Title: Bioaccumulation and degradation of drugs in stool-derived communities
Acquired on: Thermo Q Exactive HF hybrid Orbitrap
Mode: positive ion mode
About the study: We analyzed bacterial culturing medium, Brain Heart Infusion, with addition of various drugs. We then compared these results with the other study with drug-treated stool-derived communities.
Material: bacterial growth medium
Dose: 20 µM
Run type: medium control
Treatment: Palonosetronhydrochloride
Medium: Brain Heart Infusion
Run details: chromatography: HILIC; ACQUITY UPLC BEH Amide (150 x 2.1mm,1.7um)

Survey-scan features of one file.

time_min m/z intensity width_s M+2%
2.92 222.6448 3.4e5 2 -
2.92 295.1139 3.7e6 2 -
2.92 303.2030 3.7e6 3 -
2.92 305.1457 3.4e6 2 -
2.92 262.1037 2.2e6 2 -
2.92 161.1286 2.1e6 2 -
2.92 250.0924 2.0e6 2 -
2.92 238.0923 1.4e6 3 -
2.92 259.0928 1.3e6 2 -
2.92 231.0978 1.3e6 4 -
2.92 344.2007 1.0e6 2 -
2.92 309.1295 9.6e5 2 -
2.92 292.1031 9.5e5 2 -
2.92 253.0856 9.3e5 2 -
2.92 378.1511 7.8e5 2 -
2.92 435.1728 7.7e5 2 -
2.92 323.6653 7.1e5 2 -
2.92 283.1526 7.1e5 2 -
2.92 347.1564 6.9e5 5 -
2.92 432.2446 6.5e5 8 -
2.92 171.1130 4.8e5 2 -
2.92 666.9976 4.7e5 2 -
2.92 700.3266 4.5e5 3 -
2.92 277.6564 4.4e5 2 -
2.92 762.4150 4.3e5 2 -
2.92 197.0923 4.1e5 2 -
2.92 334.1251 3.8e5 2 -
2.92 414.1276 3.8e5 2 -
2.92 392.1663 3.6e5 2 -
2.92 307.1140 3.5e5 2 -
2.92 449.1883 3.4e5 4 -
2.93 253.1298 4.2e6 3 -
2.93 143.1055 3.7e6 2 -
2.93 375.2240 3.4e6 7 -
2.93 285.2037 2.9e6 2 -
2.93 136.5897 2.7e6 2 -
2.93 646.3240 2.0e6 2 -
2.93 361.2085 1.1e6 5 -
2.93 381.7111 1.1e6 2 -
2.93 313.1750 1.0e6 2 -
2.93 436.2410 8.8e5 2 -
2.93 249.1453 8.2e5 3 -
2.93 322.1799 6.3e5 2 -
2.93 143.6072 5.7e5 2 -
2.93 395.2039 4.7e5 4 -
2.93 389.1671 4.7e5 2 -
2.93 445.2776 4.7e5 4 -
2.93 381.1509 3.6e5 2 -
2.94 272.1720 4.6e6 4 -
2.94 234.1086 3.5e6 4 -
2.94 157.0745 3.5e6 2 -
2.94 364.0656 3.3e6 2 -
2.94 476.1993 2.8e6 2 -
2.94 361.2200 1.3e6 2 -
2.94 589.3105 1.1e6 2 -
2.94 404.2507 1.0e6 3 -
2.94 400.7191 8.2e5 2 -
2.94 152.0568 7.8e5 2 -
2.94 440.2387 7.6e5 2 -
2.94 334.1801 5.1e5 2 -
2.94 446.2612 3.6e6 2 -
2.94 260.1720 1.4e6 2 -
2.94 261.1196 1.3e6 2 -
2.94 83.0609 1.1e6 2 -
2.94 696.0086 1.1e6 3 -
2.94 95.0608 1.1e6 2 -
2.94 221.0771 9.8e5 2 -
2.94 414.2467 9.5e5 2 -
2.94 251.1919 8.7e5 2 -
2.94 93.0452 7.7e5 2 -
2.94 265.2389 7.1e5 4 -
2.94 408.2344 6.7e5 6 -
2.94 82.0534 5.3e5 2 -
2.94 342.1776 4.6e5 4 -
2.94 111.0556 4.2e5 5 -
2.95 675.3310 1.7e6 2 -
2.95 675.2842 1.6e6 2 -
2.95 400.2308 1.6e6 2 -
2.95 175.7697 1.6e6 2 -
2.95 174.4719 1.5e6 2 -
2.95 252.1345 1.4e6 2 -
2.95 193.0820 9.6e5 2 -
2.95 290.2077 7.5e5 3 -
2.95 275.1792 6.3e5 3 -
2.95 315.7129 5.8e5 3 -
2.95 427.2302 4.0e5 2 -
2.96 158.0926 3.5e6 2 -
2.96 257.1974 1.8e6 3 -
2.96 181.1567 1.0e6 2 -
2.96 388.2309 7.2e5 5 -
2.96 241.1297 6.1e5 3 -
2.96 114.1028 4.7e5 2 -
2.96 197.1011 4.4e5 3 -
2.96 457.2774 2.3e6 3 -
2.96 336.1403 1.7e6 2 -
2.96 582.3028 1.5e6 3 -
2.96 322.7082 1.3e6 3 -
2.96 315.2028 1.3e6 3 -
2.96 174.1352 1.1e6 2 -
2.96 574.8069 7.5e5 2 -
2.96 476.2720 5.4e5 6 -
2.96 82.0656 5.2e5 3 -
2.96 113.0713 4.4e5 6 -
2.97 138.1367 3.9e6 2 -
2.97 372.2245 3.0e6 2 -
2.97 263.0878 2.5e6 2 -
2.97 317.1936 2.3e6 3 -
2.97 577.2472 2.1e6 2 -
2.97 360.2246 1.7e6 4 -
2.97 112.0760 1.3e6 2 -
2.97 101.1077 1.2e6 2 -
2.97 92.1314 1.1e6 2 -
2.97 669.3525 1.1e6 3 -
2.97 191.0664 9.9e5 2 -
2.97 146.6144 8.5e5 2 -
2.97 611.3046 7.1e5 2 -
2.97 146.1290 7.0e5 2 -
2.97 517.2743 6.7e5 5 -
2.97 723.3507 6.6e5 2 -
2.97 207.6267 6.3e5 4 -
2.97 335.1568 5.8e5 3 -
2.97 398.2404 5.0e5 3 -
2.97 517.2974 3.8e5 5 -
2.97 341.6857 3.6e5 3 -
2.97 490.2151 3.9e6 2 -
2.97 247.6581 3.4e6 3 -
2.97 396.2370 3.0e6 2 -
2.97 494.3092 3.0e6 3 -
2.97 293.2184 2.5e6 2 -
2.97 313.1873 1.1e6 2 -
2.97 131.0836 1.1e6 2 -
2.97 147.6141 9.4e5 2 -
2.97 258.1872 9.3e5 3 -
2.97 102.0917 7.9e5 2 -
2.97 431.2616 7.1e5 4 -
2.97 111.0920 6.8e5 2 -
2.97 443.2615 6.3e5 3 -
2.97 329.1937 4.6e5 4 -
2.97 108.0559 4.4e5 3 -
2.98 213.0984 3.1e6 4 -
2.98 289.1872 2.9e6 3 -
2.98 70.0658 1.6e6 4 -
2.98 533.2754 1.2e6 2 -
2.98 402.2348 8.8e5 2 -
2.98 390.2349 8.6e5 2 -
2.98 112.0873 7.9e5 4 -
2.98 219.1473 5.9e5 2 -
2.98 475.2880 5.8e5 3 -
2.99 257.1247 2.1e6 4 -
2.99 391.2015 1.9e6 2 -
2.99 285.1197 1.6e6 2 -
2.99 231.6229 1.1e6 2 -
2.99 558.3249 1.0e6 2 -
2.99 257.1791 8.8e5 3 -
2.99 120.6074 6.0e5 2 -
2.99 478.2529 5.8e5 3 -
2.99 477.7518 5.8e5 2 -
2.99 411.2174 5.5e5 4 -
2.99 99.0921 5.1e5 3 -
2.99 604.2962 4.8e5 2 -
2.99 127.0869 3.7e5 6 -
2.99 531.2900 3.3e5 6 -
2.99 321.1408 4.0e6 2 -
2.99 391.1464 2.6e6 2 -
2.99 262.1036 2.2e6 3 -
2.99 522.7651 1.4e6 2 -
2.99 657.3286 1.4e6 2 -
2.99 260.0534 1.4e6 2 -
2.99 347.2042 1.1e6 3 -
2.99 534.2531 9.8e5 2 -
2.99 447.2571 9.1e5 4 -
2.99 493.1780 8.5e5 2 -
2.99 249.0720 8.0e5 2 -
2.99 695.3422 7.8e5 2 -
2.99 267.1568 7.4e5 2 -
2.99 439.5903 6.4e5 1 -
2.99 213.1348 6.3e5 4 -
2.99 64.0327 6.2e5 2 -
2.99 425.2633 5.2e5 2 -
2.99 461.2723 4.8e5 2 -
2.99 549.2477 4.0e5 2 -
2.99 64.0338 3.9e5 2 -
2.99 64.0885 3.9e5 2 -
3.00 347.1931 3.4e6 2 -
3.00 90.0554 3.4e6 4 -
3.00 319.1978 2.7e6 2 -
3.00 318.1299 1.9e6 3 -
3.00 219.1342 1.6e6 2 -
3.00 375.1992 1.6e6 2 -
3.00 194.6498 1.5e6 4 -
3.00 473.2727 1.5e6 2 -
3.00 662.8236 1.5e6 3 -
3.00 222.6559 1.4e6 5 -
3.00 578.7962 1.4e6 2 -
3.00 221.0771 1.2e6 2 -
3.00 416.2259 1.2e6 2 -
3.00 314.1463 1.2e6 2 -
3.00 416.2985 1.1e6 4 -
3.00 230.1684 8.9e5 2 -
3.00 588.2931 8.0e5 2 -
3.00 418.2298 7.0e5 2 -
3.00 406.1576 6.8e5 2 -
3.00 225.6450 6.7e5 2 -
3.00 474.2561 5.4e5 2 -
3.00 633.3459 5.0e5 2 -
3.00 258.1746 4.8e5 2 -
3.00 458.2381 4.7e5 3 -
3.00 344.7219 4.5e5 3 -
3.00 80.0500 4.4e5 6 -
3.00 503.2823 4.4e5 2 -
3.01 208.6529 3.7e6 3 -
3.01 266.1790 3.2e6 2 -
3.01 251.1668 2.3e6 2 -
3.01 319.1616 1.9e6 3 -
3.01 388.2923 1.7e6 4 -
3.01 294.1484 1.4e6 2 -
3.01 489.2673 1.2e6 2 -
3.01 662.3181 9.4e5 2 -
3.01 233.1247 8.2e5 4 -
3.01 226.0824 7.3e5 3 -
3.01 244.1717 6.3e5 3 -
3.01 322.1547 6.2e5 2 -
3.01 376.1466 5.6e5 3 -
3.01 445.3140 5.5e5 4 -
3.01 291.1742 5.1e5 2 -
3.01 459.3294 4.6e5 2 -
3.01 256.6450 4.5e5 4 -
3.01 287.2445 4.5e5 3 -
3.01 340.1985 4.3e5 3 -
3.01 270.1200 3.3e6 2 -
3.01 333.1886 2.2e6 2 -
3.01 163.1080 1.2e6 2 -
3.01 523.7531 9.9e5 2 -
3.01 405.2107 7.4e5 2 -
3.01 349.2074 6.3e5 2 -
3.01 429.2466 6.2e5 3 -
3.01 279.6775 5.2e5 3 -
3.01 356.1932 4.0e5 4 -
3.02 377.1308 3.9e6 2 -
3.02 338.5132 1.8e6 3 -
3.02 649.8203 1.7e6 3 -
3.02 361.1834 1.7e6 2 -
3.02 467.7414 1.5e6 2 -
3.02 277.1508 1.1e6 2 -
3.02 346.2089 1.1e6 4 -
3.02 654.3583 8.8e5 2 -
3.02 409.7350 7.8e5 2 -
3.02 263.1613 7.7e5 4 -
3.02 237.1760 7.5e5 2 -
3.02 360.1994 7.4e5 4 -
3.02 473.3453 7.1e5 2 -
3.02 374.2153 6.6e5 3 -
3.02 244.1242 6.2e5 2 -
3.02 525.3154 5.9e5 3 -
3.02 287.6732 5.6e5 2 -
3.02 315.6881 5.5e5 2 -
3.02 363.1993 5.3e5 2 -
3.02 323.2006 4.9e5 2 -
3.02 459.2563 4.1e5 3 -
3.02 390.2104 4.1e5 3 -
3.02 448.2401 3.4e5 4 -
3.02 192.1240 3.3e5 4 -
3.03 387.7130 2.5e6 2 -
3.03 205.1186 1.4e6 3 -
3.03 551.2316 1.2e6 2 -
3.03 377.2035 1.1e6 2 -
3.03 215.6482 1.0e6 3 -
3.03 526.7732 8.1e5 2 -
3.03 618.3097 5.8e5 2 -
3.03 287.1775 5.5e5 2 -
3.03 287.6811 5.4e5 3 -
3.03 294.6896 4.6e5 3 -
3.03 292.1634 4.3e5 2 -
3.03 321.2086 4.2e5 2 -
3.03 408.2094 4.1e5 4 -
3.03 489.2252 3.7e5 3 -
3.03 397.2563 4.6e6 2 -
3.03 591.2945 3.7e6 2 -
3.03 290.1461 3.5e6 2 -
3.03 289.1622 3.5e6 3 12
3.03 199.1318 1.8e6 2 -
3.03 335.1929 1.7e6 2 -
3.03 201.6450 1.5e6 3 -
3.03 374.2766 1.4e6 2 -
3.03 325.1478 1.4e6 2 -
3.03 404.2275 1.3e6 3 -
3.03 271.1040 1.2e6 3 -
3.03 376.2195 1.1e6 4 -
3.03 213.2077 1.1e6 4 -
3.03 332.1934 9.4e5 4 -
3.03 402.2828 8.4e5 3 -
3.03 273.1736 8.3e5 3 -
3.03 383.2406 6.6e5 4 -
3.03 489.1153 6.5e5 2 -
3.03 307.2054 6.5e5 2 -
3.03 258.6791 6.0e5 3 -
3.03 319.1729 5.9e5 2 -
3.03 298.6853 4.7e5 3 -
3.03 434.2241 4.4e5 2 -
3.03 238.1554 4.2e5 2 -
3.03 542.7753 3.3e5 3 -
3.04 404.2144 4.3e6 2 7
3.04 517.3350 3.1e6 2 -
3.04 295.1503 1.6e6 3 -
3.04 266.1663 1.4e6 3 -
3.04 380.2032 1.2e6 3 -
3.04 291.1666 1.1e6 2 -
3.04 237.1636 1.0e6 4 -
3.04 432.2203 1.0e6 2 -
3.04 187.6419 9.9e5 3 -
3.04 252.1631 9.6e5 3 -
3.04 252.1693 7.8e5 3 -
3.04 391.1941 7.2e5 2 -
3.04 414.2173 6.8e5 3 -
3.04 272.6823 5.1e5 4 -
3.04 366.2128 4.8e5 2 -
3.04 419.1891 3.9e5 2 -
3.04 427.7099 3.8e5 2 -
3.04 294.6768 3.6e5 4 -
3.04 419.2138 3.6e5 2 -
3.05 518.2657 2.2e6 2 -
3.05 362.2038 2.0e6 2 -
3.05 146.1653 1.5e6 3 -
3.05 363.1878 1.5e6 3 -
3.05 238.1658 7.0e5 3 -
3.05 623.2163 6.4e5 3 -
3.05 410.2137 5.5e5 3 -
3.05 476.7112 4.9e5 2 -
3.05 418.2052 4.7e5 4 -
3.05 265.6745 4.5e5 3 -
3.05 533.9500 3.3e5 2 -
3.06 390.1988 1.6e6 3 -
3.06 173.1342 1.0e6 2 -
3.06 391.1820 7.9e5 2 -
3.06 551.1950 6.0e5 2 -
3.06 401.2635 5.7e5 3 -
3.06 518.2471 5.4e5 2 -
3.06 515.2636 5.3e5 3 -
3.06 366.1873 3.3e5 2 -
3.06 349.1723 2.3e6 2 -
3.06 491.7885 1.8e6 3 -
3.06 259.6275 1.6e6 3 -
3.06 377.1670 6.6e5 3 -
3.06 300.1977 5.7e5 3 -
3.06 401.8955 5.5e5 3 -
3.06 587.3102 4.6e5 3 -
3.06 308.1587 4.0e5 3 -
3.06 631.3680 4.0e5 2 -
3.06 280.6808 3.4e5 3 -
3.06 293.1359 3.3e5 2 -
3.07 328.1945 6.5e5 3 -
3.07 156.5928 5.4e5 3 -
3.07 200.6372 5.3e5 3 -
3.07 373.1779 3.4e5 3 -
3.08 420.7147 6.8e5 3 -
3.08 484.7807 4.2e5 4 -
3.08 151.0354 1.2e6 3 -
3.08 380.2173 7.8e5 3 -
3.08 142.5897 7.3e5 3 -
3.08 201.6325 5.3e5 3 -
3.09 187.6293 9.0e5 3 -
3.09 202.6346 5.2e5 3 -
3.09 261.0373 4.8e5 2 -
3.09 173.6263 4.8e5 3 -
3.10 90.0554 3.2e6 3 -
3.10 166.1139 1.5e6 3 -
3.10 152.1108 9.9e5 3 -
3.10 352.1178 9.9e5 2 -
3.10 346.2453 6.5e5 3 -
3.10 312.1782 4.8e5 6 -
3.10 216.6321 4.2e5 3 -
3.10 374.2516 3.8e5 3 -
3.10 216.1401 3.4e5 4 -
3.11 275.2082 3.6e6 3 -
3.11 303.2143 2.4e6 3 -
3.11 412.2308 4.7e5 3 -
3.11 477.7729 4.6e5 3 -
3.11 376.2559 4.3e5 3 -
3.11 143.5975 3.3e5 3 -
3.12 266.6583 1.3e6 3 -
3.12 357.6938 8.2e5 3 -
3.12 532.3094 6.1e5 2 -
3.12 362.2401 4.0e5 3 -
3.13 72.0813 2.1e6 11 -
3.13 322.1751 5.8e5 5 -
3.15 390.7046 1.7e6 3 -
3.15 426.2231 7.4e5 3 -
3.16 260.8055 3.6e5 4 -
3.18 129.1388 4.6e5 15 -
3.18 308.2182 3.9e5 10 -
3.18 90.0554 4.1e6 5 -
3.18 72.0813 2.2e6 3 -
3.20 203.2232 3.5e5 11 -
3.21 114.0916 1.0e6 15 -
3.22 74.0606 4.9e5 12 -
3.27 86.0605 1.3e6 4 -
3.28 125.9865 1.0e6 14 -
3.30 284.4845 3.5e5 6 -
3.30 86.0605 1.4e6 2 -
3.30 426.2231 1.0e6 6 -
